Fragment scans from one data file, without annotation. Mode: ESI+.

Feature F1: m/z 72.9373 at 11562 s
mz,rel_int
41.0383,339
43.0006,12
43.0177,87
44.0129,181
44.0487,223
45.0344,559
45.0596,15
45.0703,11
45.1370,20
55.9339,1000
56.0505,166
56.0792,11
72.9363,957

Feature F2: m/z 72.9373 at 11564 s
mz,rel_int
41.0391,246
42.0342,233
43.0174,193
44.0135,177
44.0487,452
45.0328,199
55.9338,594
70.0664,316
70.1025,19
72.9364,1000

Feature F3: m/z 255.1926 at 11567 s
mz,rel_int
95.0849,1000
98.9829,250
123.0763,260
135.0633,716
166.1604,427
176.9221,215
196.0872,144
197.0976,625
197.1384,39
238.0789,265
255.1931,688

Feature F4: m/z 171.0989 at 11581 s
mz,rel_int
53.9469,548
93.9740,1000
94.0196,22
94.9729,106
96.9347,437
97.9386,659
111.0815,71
121.0982,100
124.0161,48
153.0492,59
171.1007,140

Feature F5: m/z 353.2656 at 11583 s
mz,rel_int
64.9742,155
72.0798,336
80.0200,218
83.0843,227
90.0887,157
90.9726,148
155.0812,457
230.9798,743
253.1002,50
293.0797,210
308.2643,912
308.3341,38
321.2017,1000
321.2535,49

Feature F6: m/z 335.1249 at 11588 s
mz,rel_int
68.9931,135
76.9969,115
82.9430,358
90.9758,68
91.0525,140
149.1302,286
203.1779,192
227.8382,59
235.0626,114
244.7869,239
274.1776,226
277.1396,206
303.2274,109
335.1208,1000

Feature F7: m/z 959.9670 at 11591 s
mz,rel_int
226.9546,136
294.9339,179
430.9165,57
524.7872,67
688.9127,87
778.7527,344
926.2378,156
959.9587,1000

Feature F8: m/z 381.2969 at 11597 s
mz,rel_int
90.9769,534
123.0410,720
123.0769,161
149.9460,208
209.0809,730
237.1447,736
237.2054,44
260.8599,189
291.1489,284
303.1681,335
349.1996,216
351.0941,224
381.2955,1000

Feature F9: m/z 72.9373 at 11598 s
mz,rel_int
41.0386,136
42.0337,240
44.0137,199
44.0496,704
45.0333,1000
55.9352,752
56.0495,262
72.9373,708

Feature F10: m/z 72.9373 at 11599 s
mz,rel_int
41.0377,601
41.0617,24
42.0332,249
42.0569,11
43.0181,1000
43.0329,233
44.0487,776
44.1999,23
44.3078,30
45.0331,321
55.9338,708
57.0549,317
70.0647,394
72.9371,663

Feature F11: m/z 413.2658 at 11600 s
mz,rel_int
64.9744,58
101.1114,80
189.0142,128
197.1318,58
268.8635,39
277.8022,96
291.8111,98
293.8304,109
301.1288,94
339.8069,115
353.8184,96
355.2589,93
367.8014,292
413.2625,1000

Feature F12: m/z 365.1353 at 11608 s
mz,rel_int
46.0647,164
90.9772,221
167.0616,125
189.0905,36
202.8182,60
243.1011,74
244.0783,23
254.8660,42
257.2655,50
262.2065,19
270.8700,23
273.7919,85
319.7884,22
365.1348,1000

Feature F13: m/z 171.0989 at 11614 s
mz,rel_int
53.9460,568
67.9319,202
93.9745,1000
94.0154,43
97.9332,510
126.8719,976
142.9595,318

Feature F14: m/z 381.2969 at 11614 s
mz,rel_int
63.0077,238
64.9776,357
247.1984,730
264.0674,231
279.0805,126
317.2274,328
340.1908,238
340.2538,64
349.0787,286
381.2972,1000

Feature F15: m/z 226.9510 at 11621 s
mz,rel_int
67.9339,40
81.0683,60
90.9757,1000
91.0452,26
91.0753,15
91.1181,17
91.9082,42
106.9966,20
112.0876,28
119.0262,60
136.9288,65
137.0095,132
143.0844,26
167.0150,377

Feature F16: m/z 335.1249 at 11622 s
mz,rel_int
100.1108,31
181.0347,69
219.1676,53
228.8884,178
241.9376,102
267.0835,19
289.2473,49
302.8476,125
302.9129,8
303.2239,45
335.1233,1000

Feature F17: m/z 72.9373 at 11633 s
mz,rel_int
42.0346,43
43.0175,132
44.0483,127
45.0335,392
45.0618,8
46.0211,56
55.9344,700
55.9699,8
72.9368,1000

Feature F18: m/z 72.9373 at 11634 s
mz,rel_int
44.0496,460
45.0164,72
45.0338,260
45.0530,60
55.9335,379
58.0632,71
70.0626,47
71.0627,49
72.9369,1000

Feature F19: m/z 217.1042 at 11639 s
mz,rel_int
127.8631,373
127.8859,84
156.8665,48
167.8548,199
169.8692,343
184.8602,24
217.1021,1000

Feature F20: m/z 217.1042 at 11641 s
mz,rel_int
55.9338,302
72.9355,98
83.0496,70
84.9369,1000
91.0492,155
95.0819,214
98.9210,359
127.8615,97
142.9088,203
154.9404,82
156.8632,628
157.8687,480
167.8588,48
217.1027,763

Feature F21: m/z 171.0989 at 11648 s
mz,rel_int
52.9459,479
68.0502,1000
68.0866,55
93.9734,632
96.9381,886
96.9829,47
97.9354,484

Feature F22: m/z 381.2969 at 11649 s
mz,rel_int
44.0217,348
61.0389,113
64.9783,108
122.0334,263
122.0681,20
192.9508,109
261.1099,86
293.1208,273
381.2940,1000

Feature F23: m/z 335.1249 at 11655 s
mz,rel_int
45.0331,126
46.0638,288
90.9753,188
183.8963,99
209.1089,42
252.7751,173
256.1454,213
279.0588,78
335.1272,1000

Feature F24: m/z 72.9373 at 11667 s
mz,rel_int
41.0381,141
42.0337,113
43.0189,109
44.0503,306
44.2298,12
45.0343,351
45.3895,78
55.2392,11
55.9348,1000
56.1918,17
57.0330,55
72.9368,918

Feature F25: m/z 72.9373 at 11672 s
mz,rel_int
42.0330,42
43.0181,224
44.0127,31
44.0492,1000
44.2965,15
45.0338,516
45.0525,225
45.0729,27
55.0542,23
55.9343,258
57.0561,84
58.0642,154
70.3453,36
72.9370,419

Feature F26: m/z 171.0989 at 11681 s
mz,rel_int
43.0535,104
49.9464,1000
49.9791,29
84.9560,107
93.9709,271
111.0811,53
126.0899,516
140.8931,456
154.0834,200
171.0974,765

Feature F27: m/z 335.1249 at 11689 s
mz,rel_int
185.1286,73
189.1675,262
219.1507,391
219.2236,11
275.1222,164
276.0216,227
276.0688,57
289.1279,22
320.1816,70
335.1253,1000

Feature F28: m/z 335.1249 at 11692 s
mz,rel_int
71.0472,101
162.9879,25
196.8778,103
226.9085,113
227.1584,20
245.1487,20
256.9945,107
257.0229,28
277.1728,28
303.1220,256
303.1930,12
308.8477,25
335.1227,1000

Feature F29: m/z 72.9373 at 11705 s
mz,rel_int
40.0136,50
41.0389,653
43.0176,201
43.0309,28
44.0496,389
45.0342,431
45.1014,29
55.0542,222
55.9346,1000
72.9370,781

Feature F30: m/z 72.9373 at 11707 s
mz,rel_int
41.0391,43
42.0336,256
42.0639,10
43.0174,237
43.3384,15
44.0497,144
45.0334,429
45.1973,42
55.9340,298
56.0488,229
56.0796,7
72.9367,1000

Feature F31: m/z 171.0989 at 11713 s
mz,rel_int
53.9474,1000
53.9744,74
53.9830,58
55.0537,665
68.9354,328
79.9480,85
97.9376,714
137.9608,146
137.9731,55
156.0679,278

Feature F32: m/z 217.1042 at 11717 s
mz,rel_int
73.0302,410
73.0622,32
80.9461,32
106.0257,167
111.8893,326
111.9289,19
131.0852,154
140.8640,51
156.8672,34
184.8620,328
184.9492,43
189.0697,317
189.1142,27
217.1019,1000

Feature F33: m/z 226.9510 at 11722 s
mz,rel_int
73.0378,72
76.9949,92
90.9765,1000
91.1021,16
99.0812,110
134.9910,29
137.0106,137
137.0338,20
137.1664,50
167.0179,36
170.8596,21
192.0966,49
197.0262,105
198.1004,71

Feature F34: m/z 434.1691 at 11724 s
mz,rel_int
43.0178,14
163.0612,147
220.9387,30
237.0520,29
237.0787,1000
238.0786,101
357.8042,11
366.2886,18
385.0875,17
385.1166,15

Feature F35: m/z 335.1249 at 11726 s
mz,rel_int
68.9933,56
90.9747,201
171.0014,156
173.0470,164
193.0107,88
222.8619,149
256.8673,172
259.1643,74
259.9912,102
273.1712,44
275.0276,243
303.2239,263
307.1975,122
335.1271,1000

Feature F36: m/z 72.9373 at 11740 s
mz,rel_int
41.0385,224
41.0511,31
41.1806,34
42.0331,210
43.0167,140
44.0499,520
44.9978,39
45.0335,713
45.0522,203
46.0646,116
55.0537,142
55.9346,767
56.0500,165
72.9372,1000

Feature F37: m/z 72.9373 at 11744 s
mz,rel_int
40.1602,39
41.0385,130
42.0340,115
43.0544,340
44.0503,826
44.0819,15
45.0346,1000
55.9351,453
56.0480,77
59.9328,21
72.9366,659

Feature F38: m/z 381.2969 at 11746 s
mz,rel_int
90.0906,296
90.9774,280
230.8874,508
273.1039,1000
273.1648,32
365.1352,324

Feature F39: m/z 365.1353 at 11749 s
mz,rel_int
64.9771,693
88.0012,174
92.9813,1000
203.0502,733
252.9859,397
274.7952,252
287.1907,205
294.2466,82
306.7371,241
306.7973,46
333.1232,288
333.2271,72

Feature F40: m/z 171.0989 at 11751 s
mz,rel_int
56.9631,129
68.9323,420
68.9817,337
94.9726,107
97.9368,1000
107.0841,443
156.0910,428

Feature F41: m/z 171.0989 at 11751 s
mz,rel_int
53.9461,207
57.0700,333
80.9721,1000
81.0151,45
86.0582,201
93.9760,306
97.9356,314

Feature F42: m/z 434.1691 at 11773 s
mz,rel_int
58.0737,59
71.0846,54
90.9758,62
108.0859,37
163.0259,36
163.0589,263
207.0699,60
237.0773,1000
238.0823,169
281.0479,52
327.1554,37
342.8343,41
369.8048,38
403.0339,38

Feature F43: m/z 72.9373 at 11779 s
mz,rel_int
43.0180,186
43.0540,205
44.0494,375
44.0721,15
45.0149,151
45.0331,645
45.0698,11
55.9352,426
55.9644,15
56.0246,99
56.0978,14
70.0159,49
72.9370,1000

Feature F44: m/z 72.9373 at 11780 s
mz,rel_int
41.0387,91
42.0330,268
44.0490,1000
45.0340,425
45.0530,84
55.9340,516
56.0484,197
57.0557,25
58.0244,115
58.0588,35
72.9362,549

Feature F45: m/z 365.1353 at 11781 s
mz,rel_int
64.9747,95
93.0674,127
135.0438,170
175.1450,26
184.8886,93
185.0382,32
188.0700,144
223.0611,109
243.0942,132
262.2085,175
263.1936,161
305.8127,95
333.2010,192
365.1341,1000

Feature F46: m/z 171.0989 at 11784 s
mz,rel_int
43.0175,458
53.9385,715
93.9651,363
94.9740,111
96.9388,379
97.9380,1000
143.0064,357
154.0616,125

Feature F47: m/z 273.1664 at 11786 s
mz,rel_int
90.9740,126
105.0528,146
105.0755,13
134.8982,129
164.8738,215
166.8712,76
169.8678,38
181.8627,66
197.1279,34
273.1669,1000

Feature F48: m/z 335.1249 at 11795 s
mz,rel_int
64.9757,51
89.0569,20
228.8979,43
228.9809,61
233.1477,91
243.2746,30
253.1795,81
258.9899,46
259.9494,182
266.0674,38
277.1331,25
280.0633,57
303.2011,192
335.1237,1000

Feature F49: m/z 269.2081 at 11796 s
mz,rel_int
64.9777,170
69.0693,327
154.8367,39
269.2079,1000

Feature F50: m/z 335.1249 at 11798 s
mz,rel_int
90.9757,133
149.0196,155
157.0811,89
157.0980,34
179.0151,159
228.9791,207
229.0121,31
258.9889,229
303.6934,31
335.1210,1000

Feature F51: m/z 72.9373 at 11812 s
mz,rel_int
41.0399,190
41.5593,30
42.0339,106
43.0176,57
43.2320,43
44.0144,150
44.0501,287
45.0342,487
45.0526,95
55.9347,450
55.9603,8
57.0561,65
72.9376,1000

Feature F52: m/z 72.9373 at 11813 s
mz,rel_int
41.0390,327
41.0645,18
42.0347,87
44.4034,15
45.0345,227
55.9344,770
57.0569,84
58.0415,75
72.9370,1000

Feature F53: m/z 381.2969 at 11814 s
mz,rel_int
109.0993,351
265.1032,706
313.7557,36
333.0432,165
335.2341,204
336.2151,83
340.1943,67
381.2918,1000

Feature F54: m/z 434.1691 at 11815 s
mz,rel_int
46.0638,56
74.0595,26
90.9761,24
119.0828,73
147.0642,51
150.0270,38
163.0574,184
237.0774,1000
238.0755,164
281.0543,52
298.9288,64
385.1116,28
388.3138,42
394.9858,28

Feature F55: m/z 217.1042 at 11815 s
mz,rel_int
72.9355,186
80.9482,44
90.9740,207
95.0854,466
95.1245,20
156.8656,462
184.8555,53
217.1034,1000

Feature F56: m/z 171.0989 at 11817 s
mz,rel_int
52.9402,781
68.9341,975
68.9667,31
69.0683,205
79.9480,463
80.0475,260
93.9674,906
93.9957,68
94.9728,1000
97.9373,648
98.9582,119
114.9363,56
126.9673,561

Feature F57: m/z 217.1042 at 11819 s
mz,rel_int
55.9358,64
67.9342,136
80.9472,459
80.9899,13
84.9344,412
124.8924,70
142.0759,397
156.8659,187
161.0977,76
168.9874,226
188.9814,190
199.1456,369
217.1039,1000

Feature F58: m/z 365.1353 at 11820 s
mz,rel_int
105.0308,48
203.0491,91
226.8403,65
226.9106,72
243.1007,67
252.2617,127
275.9386,73
319.7891,164
320.0623,56
365.1352,1000

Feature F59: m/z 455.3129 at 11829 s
mz,rel_int
100.1109,123
218.1662,20
225.9026,55
297.1023,59
382.8267,35
387.3273,45
455.3135,1000

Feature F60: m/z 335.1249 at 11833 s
mz,rel_int
90.9757,306
91.0085,14
218.1742,311
228.9079,17
303.1922,204
317.2161,109
335.1251,1000

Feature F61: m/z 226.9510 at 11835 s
mz,rel_int
46.9845,10
61.0390,22
83.0851,56
90.9762,1000
113.0589,137
137.0032,33
137.0663,23
167.0171,153
197.0327,73

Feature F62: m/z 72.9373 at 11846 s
mz,rel_int
42.0329,46
42.1612,27
42.2740,27
43.0173,50
43.0532,169
44.0499,1000
44.0729,28
44.2370,63
45.0335,586
45.0537,202
55.9338,626
57.0559,21
70.0650,86
72.9362,888

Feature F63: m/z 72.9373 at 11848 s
mz,rel_int
43.0180,179
44.0136,168
44.0498,1000
45.0333,188
45.2182,25
55.0538,145
55.9345,629
55.9564,100
56.0485,203
56.1318,52
57.0559,172
57.2258,25
70.0670,127
72.9367,619

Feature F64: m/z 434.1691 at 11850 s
mz,rel_int
135.0788,41
152.9439,38
163.0599,308
164.0611,60
237.0779,1000
238.0792,156
328.7944,38
385.1237,51
389.3562,13
401.8507,37

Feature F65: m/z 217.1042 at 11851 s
mz,rel_int
83.0501,209
156.8628,147
172.9579,1000
173.0051,44
217.1042,343

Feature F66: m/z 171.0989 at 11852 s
mz,rel_int
52.9375,315
68.9347,1000
69.0683,211
79.9497,562
96.9372,789
171.0981,306

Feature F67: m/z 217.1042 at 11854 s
mz,rel_int
51.9390,495
84.9358,1000
84.9604,94
143.9109,787
149.0777,160
156.8692,398
168.8607,296
217.1048,677

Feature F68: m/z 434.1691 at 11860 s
mz,rel_int
123.0403,19
131.0599,40
147.0606,28
158.9651,14
163.0592,255
164.0559,63
237.0031,79
237.0765,1000
238.0785,156
281.0492,77
311.0895,27
385.1219,61
399.3022,24
434.1632,21

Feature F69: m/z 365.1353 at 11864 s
mz,rel_int
64.9774,296
126.0490,34
149.1247,147
219.0004,177
243.1002,16
253.1350,65
262.2137,110
275.1209,33
301.8565,9
307.2641,73
319.7846,59
365.1335,1000

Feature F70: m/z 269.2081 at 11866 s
mz,rel_int
55.0529,270
59.0500,325
64.9771,1000
69.0683,377
85.0620,233
125.0970,329
137.0927,480
137.1408,24
163.8856,569
166.1314,327
177.8745,599
188.0644,376
269.2086,927

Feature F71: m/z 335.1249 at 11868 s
mz,rel_int
64.9758,627
91.0525,519
228.9114,440
233.7422,40
245.7982,125
259.0172,204
303.1356,212
335.1270,1000

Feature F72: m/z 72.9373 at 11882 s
mz,rel_int
42.0344,324
42.0595,17
43.0170,144
44.0088,59
44.0492,1000
45.0333,181
55.9345,858
56.0495,108
56.1907,20
56.2513,41
57.0577,93
58.0642,200
71.0600,166
72.9367,746

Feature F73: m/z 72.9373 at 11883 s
mz,rel_int
41.0393,478
42.0328,161
43.0172,263
43.0344,167
44.0489,926
44.1604,21
44.2016,37
45.0330,329
45.0506,93
55.9341,1000
70.0630,97
71.0500,349
71.0906,22
72.9360,604

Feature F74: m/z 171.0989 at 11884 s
mz,rel_int
53.9481,429
57.9318,257
93.9707,525
94.9751,255
97.9386,136
111.0420,1000
112.0741,500
112.1030,35
156.0242,261

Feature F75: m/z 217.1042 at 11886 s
mz,rel_int
67.0278,416
72.9360,128
80.9450,663
84.9329,216
93.0155,1000
108.8979,264
117.0680,271
126.8756,67
138.9100,208
154.9388,111
156.8626,728
157.8659,105
168.8654,171
217.1040,904

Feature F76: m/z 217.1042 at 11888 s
mz,rel_int
80.9470,1000
84.9348,899
109.9638,681
146.0321,264
153.9626,172
156.8758,70
217.1047,26

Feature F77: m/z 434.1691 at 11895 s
mz,rel_int
57.0691,33
60.0802,39
71.0849,23
72.0820,69
85.1010,27
90.9754,28
163.0604,193
164.0651,41
205.0233,62
237.0778,1000
238.0789,153
360.8520,37
366.0219,25
385.1128,32

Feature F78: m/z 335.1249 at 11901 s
mz,rel_int
91.0577,193
153.0853,34
204.9833,74
258.9908,533
259.0571,22
266.7535,46
275.0173,283
275.0824,15
291.0951,261
303.1307,59
317.2613,37
335.1220,1000

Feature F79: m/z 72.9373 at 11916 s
mz,rel_int
41.0394,172
41.1871,10
41.4532,19
42.0343,367
44.0495,1000
44.0774,19
45.0341,306
45.0559,234
46.0640,74
55.9343,503
56.0488,151
56.8087,60
72.9368,96

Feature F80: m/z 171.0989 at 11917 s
mz,rel_int
53.9484,63
68.9428,86
93.9736,1000
94.9407,492
96.9278,240
97.9348,535
97.9652,46
98.0225,51

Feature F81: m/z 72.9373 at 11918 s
mz,rel_int
41.0396,270
41.0647,17
42.0473,240
44.0497,452
44.2160,33
45.0338,265
45.2546,14
45.3376,36
55.0527,41
55.9348,1000
56.0567,195
70.0643,245
70.0954,17
72.9379,936

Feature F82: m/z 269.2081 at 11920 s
mz,rel_int
46.0282,172
64.9746,385
69.0677,79
73.0383,1000
81.9514,59
83.0811,192
97.0991,382
100.1117,521
107.0817,103
110.0651,150
139.9675,625
141.1251,372
183.0843,94
269.2056,391

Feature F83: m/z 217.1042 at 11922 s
mz,rel_int
55.9323,774
80.9458,405
84.9372,955
111.0402,326
112.0944,44
127.9520,119
141.8807,125
156.8647,753
157.8658,1000
157.9082,103
157.9267,38
185.8587,178
217.1018,941

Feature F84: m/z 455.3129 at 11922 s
mz,rel_int
185.1228,48
237.9221,146
275.7908,40
318.7894,34
330.2136,29
365.7953,58
455.3110,1000

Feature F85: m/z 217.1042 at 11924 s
mz,rel_int
55.9336,148
55.9485,33
57.0707,210
70.0637,214
84.9369,345
156.8649,535
156.8898,75
171.8491,134
184.8581,57
217.1021,1000

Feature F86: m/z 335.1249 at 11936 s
mz,rel_int
46.0637,31
109.0995,144
184.8627,36
228.9028,71
233.1933,110
258.9974,12
261.0984,77
335.1259,1000

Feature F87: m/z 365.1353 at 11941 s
mz,rel_int
82.9424,54
88.9783,44
91.0539,45
134.0160,80
151.0337,76
161.9969,208
203.0472,50
262.2128,47
262.2343,14
307.2670,59
307.9442,19
333.2348,131
365.1346,1000

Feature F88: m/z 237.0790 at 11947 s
mz,rel_int
55.0158,32
72.0522,129
90.9760,26
161.8694,125
179.0610,39
207.0321,164
207.0677,500
207.1142,9
219.2571,24
221.0844,41
237.0774,1000

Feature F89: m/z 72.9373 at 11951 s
mz,rel_int
44.0503,338
44.0704,9
45.0345,691
45.0516,157
46.0651,115
55.9347,561
58.0655,186
72.9369,1000

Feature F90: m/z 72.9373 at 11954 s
mz,rel_int
43.0173,113
44.0498,285
44.0727,10
44.9965,76
45.0154,220
45.0346,688
55.0403,81
55.9349,667
72.9375,1000

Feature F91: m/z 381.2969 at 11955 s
mz,rel_int
135.0012,292
145.1197,334
146.9088,354
321.1614,78
381.2917,1000

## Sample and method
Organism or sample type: Homo sapiens
Acquired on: 6545 Q-TOF LC/MS
Title: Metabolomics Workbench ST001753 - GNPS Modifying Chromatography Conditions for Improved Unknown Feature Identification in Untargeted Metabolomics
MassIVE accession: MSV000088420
